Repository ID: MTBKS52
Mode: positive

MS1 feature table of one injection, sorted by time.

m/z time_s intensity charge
243.880 501 4.1e0 -
116.983 501 3.0e0 -
100.017 503 5.1e0 -
139.995 503 2.2e1 -
101.503 503 3.0e0 -
115.966 504 2.4e1 -
143.959 504 1.2e1 -
130.009 504 1.1e1 -
182.957 504 1.1e1 -
113.018 504 1.5e1 -
114.975 504 1.4e1 -
129.039 504 5.1e0 -
171.998 505 1.8e1 -
141.002 505 9.1e0 -
179.000 505 3.0e0 -
202.961 505 3.0e0 -
113.013 506 8.1e0 -
187.957 506 5.1e0 -
100.014 507 6.1e0 -
129.954 507 4.1e0 -
114.019 508 3.0e0 -
176.970 509 7.1e0 -
171.992 509 1.2e1 -
102.013 510 6.1e0 -
117.936 510 6.1e0 -
139.988 511 2.0e1 -
110.525 511 4.1e0 -
111.520 512 1.9e1 -
100.510 513 2.4e1 -
387.175 513 7.1e0 -
109.525 513 4.1e0 -
153.013 513 4.1e0 -
169.980 513 2.4e1 -
115.968 513 2.3e1 -
176.975 513 7.6e0 -
137.987 513 6.1e0 -
165.984 514 9.1e0 -
127.970 514 5.1e0 -
171.997 515 1.6e1 -
115.960 515 1.2e1 -
100.954 515 3.0e0 -
110.021 515 2.9e1 -
141.959 517 4.3e1 -
126.954 517 7.1e0 -
101.071 517 7.1e0 -
112.520 518 1.0e1 -
130.009 518 9.4e0 -
110.522 519 4.1e0 -
101.508 519 4.1e0 -
159.970 519 1.5e1 -
156.965 519 1.3e1 -
391.283 519 4.1e0 -
143.959 520 1.5e1 -
303.897 520 8.1e0 -
102.128 520 3.0e0 -
111.522 520 2.2e1 -
114.974 520 1.3e1 -
171.999 521 1.7e1 -
149.952 521 8.7e0 -
110.020 522 3.4e1 -
154.994 522 1.9e1 -
223.990 522 7.1e0 -
102.008 522 6.1e0 -
101.073 523 6.1e0 -
114.019 523 5.1e0 -
187.963 523 1.0e1 -
265.103 523 9.9e0 -
170.979 523 3.0e0 -
100.013 524 7.1e0 -
176.981 524 6.1e0 -
145.936 524 1.6e1 -
243.892 524 9.1e0 -
110.518 524 7.0e0 -
101.015 524 4.1e0 -
115.966 525 2.2e1 -
201.001 525 7.1e0 -
102.034 525 6.1e0 -
124.961 526 5.1e0 -
158.003 526 1.5e1 -
101.510 526 5.1e0 -
242.899 527 5.1e0 -
102.095 527 3.0e0 -
111.520 527 1.8e1 -
147.968 527 3.0e0 -
176.975 528 7.1e0 -
184.988 529 2.2e1 -
111.985 529 2.6e1 -
112.520 530 1.4e1 -
153.007 530 4.4e0 -
145.991 530 6.1e0 -
102.016 530 4.1e0 -
115.969 531 1.9e1 -
111.524 531 1.7e1 -
149.960 531 9.6e0 -
141.001 531 1.5e1 -
114.009 531 4.1e0 -
110.018 532 2.9e1 -
130.009 532 9.1e0 -
169.981 533 2.1e1 -
139.993 533 2.0e1 -
144.978 533 7.1e0 -
142.990 533 9.1e0 -
143.051 533 7.2e0 -
121.955 533 3.0e0 -
159.971 534 1.7e1 -
112.960 534 1.5e1 -
127.970 534 4.1e0 -
102.093 534 3.0e0 -
113.024 535 8.1e0 -
176.980 535 6.1e0 -
101.009 535 4.1e0 -
158.007 535 1.8e1 -
143.963 535 1.7e1 -
114.075 535 4.1e0 -
156.969 536 1.6e1 -
204.980 536 6.1e0 -
391.787 536 3.0e0 -
184.990 537 2.2e1 -
258.912 539 9.1e0 -
334.256 539 4.1e0 -
126.963 539 4.1e0 -
142.973 539 5.7e0 -
115.967 540 2.3e1 -
100.014 540 6.1e0 -
487.114 540 2.0e1 -
169.979 540 1.9e1 -
487.255 540 4.6e0 -
155.978 541 1.0e1 -
425.143 541 2.5e1 -
141.000 541 1.0e1 -
124.953 541 6.1e0 -
410.787 541 4.1e0 -
492.085 541 3.0e0 -
419.230 542 4.1e1 -
433.256 542 2.7e1 -
475.254 542 2.3e1 -
366.042 542 1.8e1 -
112.519 542 1.0e1 -
117.961 542 8.2e0 -
125.970 542 7.7e0 -
791.394 542 2.3e1 -
145.932 543 1.3e1 -
165.996 543 1.1e1 -
796.342 543 9.1e0 -
102.091 543 5.2e0 -
389.199 543 3.7e1 -
410.179 543 2.2e1 -
115.972 543 2.1e1 -
163.082 543 6.1e0 -
137.968 543 6.1e0 -
486.107 544 3.9e1 -
288.289 544 1.6e1 -
487.102 544 1.9e1 -
147.063 544 1.0e1 -
185.989 544 3.0e0 -
158.006 545 1.7e1 -
140.960 545 5.5e0 -
177.050 545 4.1e0 -
416.211 546 4.1e0 -
139.986 546 2.4e1 -
169.984 546 1.5e1 -
287.894 546 3.0e0 -
100.510 547 2.2e1 -
144.979 547 7.3e0 -
124.963 547 7.3e0 -
142.991 547 5.1e0 -
795.330 548 5.1e0 -
143.962 549 2.3e1 -
410.166 549 1.5e1 -
108.962 549 4.1e0 -
130.011 549 1.3e1 -
467.235 549 1.2e1 -
131.978 549 6.1e0 -
277.188 550 1.1e1 -
176.974 550 7.1e0 -
147.075 550 5.8e0 -
106.078 551 6.0e0 -
404.215 551 4.2e1 -
323.036 551 6.1e0 -
122.069 551 5.1e0 -
169.982 552 2.3e1 -
184.985 552 2.2e1 -
114.972 552 1.1e1 -
147.068 552 6.1e0 -
112.963 552 2.0e1 -
426.136 552 5.8e0 -
467.241 553 8.8e0 -
153.990 553 8.5e0 -
127.964 553 5.1e0 -
142.961 553 4.3e0 -
466.226 554 3.1e1 -
158.003 554 1.2e1 -
119.048 554 1.0e1 -
110.516 554 8.0e0 -
113.013 554 7.1e0 -
140.961 554 6.3e0 -
147.971 554 6.1e0 -
486.109 554 2.6e1 -
241.888 554 1.7e1 -
260.886 554 3.0e0 -
